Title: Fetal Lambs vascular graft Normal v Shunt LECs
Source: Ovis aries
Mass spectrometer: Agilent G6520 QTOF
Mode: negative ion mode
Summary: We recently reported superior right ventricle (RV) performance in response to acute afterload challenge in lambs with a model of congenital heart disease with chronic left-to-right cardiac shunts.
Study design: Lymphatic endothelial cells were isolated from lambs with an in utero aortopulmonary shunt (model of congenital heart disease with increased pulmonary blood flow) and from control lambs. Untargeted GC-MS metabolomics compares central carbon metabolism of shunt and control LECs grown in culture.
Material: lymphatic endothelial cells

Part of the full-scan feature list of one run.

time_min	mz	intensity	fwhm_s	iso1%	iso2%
33.21	410.853	1.6e3	15	-	-
33.21	292.889	1.3e3	17	-	-
33.21	436.859	1.2e3	14	-	-
33.21	339.200	1.0e3	22	-	-
33.27	247.059	1.1e3	8	-	-
33.27	361.008	9.2e2	6	-	-
33.29	135.969	1.5e3	21	-	-
33.29	208.068	1.2e3	9	-	-
33.29	196.881	1.2e3	9	-	-
33.29	258.920	1.2e3	16	-	-
33.32	203.001	1.2e3	13	-	-
33.32	187.009	9.6e2	13	-	-
33.32	544.970	8.5e2	9	-	-
33.34	278.943	1.3e3	34	-	-
33.34	165.001	9.4e2	21	-	-
33.36	978.977	1.7e3	97	-	-
33.36	445.186	1.2e3	28	-	-
33.36	361.012	9.4e2	7	-	-
33.36	280.938	9.2e2	7	-	-
33.36	321.211	8.4e2	6	-	-
33.37	252.902	1.3e3	40	-	-
33.37	250.019	9.5e2	11	-	-
33.39	958.972	1.4e3	120	-	-
33.39	352.853	1.0e3	25	-	-
33.41	867.005	1.2e3	185	-	-
33.41	249.974	1.1e3	68	-	-
33.42	410.859	1.6e3	9	-	-
33.42	438.861	1.1e3	9	-	-
33.42	249.151	8.3e2	17	-	-
33.44	305.218	1.5e3	17	-	-
33.44	177.040	1.0e3	26	-	-
33.44	406.861	9.7e2	12	-	-
33.46	196.876	1.3e3	7	-	-
33.46	285.101	1.3e3	20	-	-
33.46	482.938	8.9e2	7	-	-
33.46	184.960	8.6e2	26	-	-
33.47	192.882	1.6e3	32	-	-
33.47	402.978	1.1e3	52	-	-
33.47	323.009	9.5e2	13	-	-
33.49	218.924	8.9e2	5	-	-
33.49	277.199	8.6e2	6	-	-
33.49	470.894	8.5e2	14	-	-
33.49	161.003	8.3e2	44	-	-
33.51	201.112	1.7e3	80	-	-
33.51	881.024	1.5e3	82	-	-
33.51	418.882	8.5e2	29	-	-
33.52	192.884	1.4e3	19	-	-
33.52	280.976	1.0e3	7	-	-
33.52	496.890	9.4e2	19	-	-
33.52	187.006	9.3e2	15	-	-
33.54	293.184	1.3e3	92	-	-
33.54	342.961	1.2e3	35	-	-
33.54	323.006	1.1e3	14	-	-
33.54	424.838	9.3e2	30	-	-
33.54	474.852	9.2e2	9	-	-
33.56	319.230	1.3e3	37	-	-
33.57	412.839	1.2e3	32	-	-
33.57	406.867	9.5e2	28	-	-
33.59	305.222	1.2e3	9	-	-
33.59	182.963	1.1e3	30	-	-
33.61	230.983	8.7e2	6	-	-
33.61	338.965	8.3e2	11	-	-
33.64	208.935	1.2e3	25	-	-
33.66	436.861	1.3e3	24	-	-
33.66	247.054	1.1e3	7	-	-
33.66	181.001	8.9e2	13	-	-
33.66	222.025	8.8e2	12	-	-
33.67	252.905	1.1e3	8	-	-
33.69	436.867	1.1e3	12	-	-
33.69	440.851	1.0e3	37	-	-
33.69	484.936	8.2e2	25	-	-
33.71	286.911	1.3e3	50	-	-
33.71	544.963	9.8e2	138	-	-
33.71	855.978	9.5e2	45	-	-
33.72	185.154	9.1e2	20	-	-
33.74	258.921	1.2e3	19	-	-
33.74	434.877	1.1e3	11	-	-
33.74	420.878	9.3e2	23	-	-
33.76	323.002	9.6e2	12	-	-
33.76	249.976	9.6e2	22	-	-
33.77	404.982	1.0e3	26	-	-
33.79	396.858	1.3e3	24	-	-
33.81	177.040	1.2e3	12	-	-
33.82	241.217	1.3e3	90	-	-
33.82	1008.027	1.1e3	84	-	-
33.82	342.958	9.8e2	16	-	-
33.82	434.882	8.3e2	5	-	-
33.84	129.091	1.2e3	176	-	-
33.84	323.011	1.0e3	16	-	-
33.84	156.948	9.7e2	24	-	-
33.84	286.916	9.5e2	9	-	-
33.86	285.100	1.1e3	11	-	-
33.86	486.942	9.4e2	65	-	-
33.86	429.237	8.8e2	10	-	-
33.86	165.003	8.2e2	14	-	-
33.87	254.901	1.6e3	165	-	-
33.87	436.867	1.1e3	7	-	-
33.87	293.189	1.0e3	20	-	-
33.87	253.024	9.6e2	48	-	-
33.89	412.845	1.2e3	18	-	-
33.89	484.945	8.9e2	28	-	-
33.91	194.889	1.6e3	21	-	-
33.91	243.967	1.4e3	104	-	-
33.91	336.897	1.4e3	44	-	-
33.92	218.924	9.6e2	10	-	-
33.92	866.998	9.5e2	23	-	-
33.92	187.004	8.4e2	17	-	-
33.94	291.199	1.6e3	65	-	-
33.94	445.191	1.3e3	17	35	-
33.94	194.935	1.2e3	9	-	-
33.96	193.033	1.7e3	8	-	-
33.96	254.902	1.5e3	10	-	-
33.96	201.112	1.4e3	33	-	-
33.96	474.849	9.8e2	20	-	-
33.96	361.009	8.9e2	44	-	-
33.96	544.956	8.8e2	6	-	-
33.96	186.967	8.3e2	32	-	-
33.97	280.979	1.1e3	17	-	-
33.97	297.246	8.5e2	13	-	-
33.97	286.911	8.2e2	9	-	-
33.99	208.070	1.5e3	212	-	-
33.99	424.839	1.0e3	27	-	-
34.01	196.877	1.3e3	26	-	-
34.01	278.944	1.2e3	55	-	-
34.01	352.854	1.0e3	31	-	-
34.01	172.830	9.7e2	32	-	-
34.01	249.154	8.5e2	13	-	-
34.01	220.923	8.4e2	13	-	-
34.04	230.987	9.9e2	23	-	-
34.07	412.845	1.2e3	11	-	-
34.07	323.007	1.0e3	14	-	-
34.07	256.897	9.8e2	12	-	-
34.09	121.035	1.6e3	107	-	-
34.11	280.236	1.3e3	25	-	-
34.11	286.912	1.3e3	49	-	-
34.11	319.231	1.2e3	34	-	-
34.11	138.020	1.0e3	29	-	-
34.12	258.921	1.0e3	10	-	-
34.12	297.242	9.2e2	24	-	-
34.14	193.033	1.7e3	10	-	-
34.14	339.200	1.1e3	45	-	-
34.16	276.947	1.4e3	73	-	-
34.16	170.833	1.0e3	49	-	-
34.16	158.918	1.0e3	28	-	-
34.16	352.850	1.0e3	16	-	-
34.17	468.892	9.0e2	6	-	-
34.19	342.956	9.8e2	16	-	-
34.19	422.845	8.9e2	9	-	-
34.19	277.195	8.6e2	9	-	-
34.19	222.027	8.5e2	26	-	-
34.21	182.965	1.2e3	13	-	-
34.22	247.057	1.3e3	35	-	-
34.24	305.219	1.5e3	24	-	-
34.24	278.941	1.3e3	10	-	-
34.24	258.918	1.1e3	13	-	-
34.26	202.033	1.0e3	26	-	-
34.27	249.975	1.0e3	25	-	-
34.27	173.957	9.0e2	9	-	-
34.27	186.969	8.9e2	7	-	-
34.29	412.844	1.2e3	9	-	-
34.29	252.902	1.0e3	41	-	-
34.29	186.965	9.1e2	7	-	-
34.31	780.028	1.2e3	94	-	-
34.32	187.009	9.1e2	16	-	-
34.34	445.202	1.0e3	9	-	-
34.34	336.895	9.1e2	22	-	-
34.36	280.235	1.3e3	8	-	-
34.36	339.199	1.2e3	42	-	-
34.36	218.923	1.1e3	19	-	-
34.36	174.955	1.0e3	5	-	-
34.36	208.935	9.7e2	12	-	-
34.36	424.851	8.9e2	12	-	-
34.37	438.859	1.1e3	19	-	-
34.37	181.000	9.6e2	45	-	-
34.37	297.153	8.4e2	24	-	-
34.41	410.852	1.2e3	16	-	-
34.42	706.989	1.3e3	13	-	-
34.42	243.966	1.2e3	24	-	-
34.42	177.044	1.2e3	10	-	-
34.42	402.979	9.2e2	14	-	-
34.42	446.884	8.3e2	9	-	-
34.44	396.219	9.1e2	22	-	-
34.44	187.008	9.0e2	9	-	-
34.46	247.055	1.3e3	20	-	-
34.46	352.853	9.0e2	8	-	-
34.46	350.845	8.6e2	26	-	-
34.47	342.959	1.1e3	28	-	-
34.47	424.842	8.6e2	24	-	-
34.49	187.007	1.1e3	28	-	-
34.52	305.217	1.6e3	26	-	-
34.52	209.004	1.0e3	77	-	-
34.52	202.029	1.0e3	9	-	-
34.52	165.004	9.3e2	16	-	-
34.52	161.002	8.7e2	26	-	-
34.54	319.229	1.3e3	22	-	-
34.54	184.960	9.0e2	23	-	-
34.54	470.893	8.7e2	11	-	-
34.56	295.224	1.1e3	13	-	-
34.56	330.980	9.8e2	30	-	-
34.56	191.014	8.6e2	8	-	-
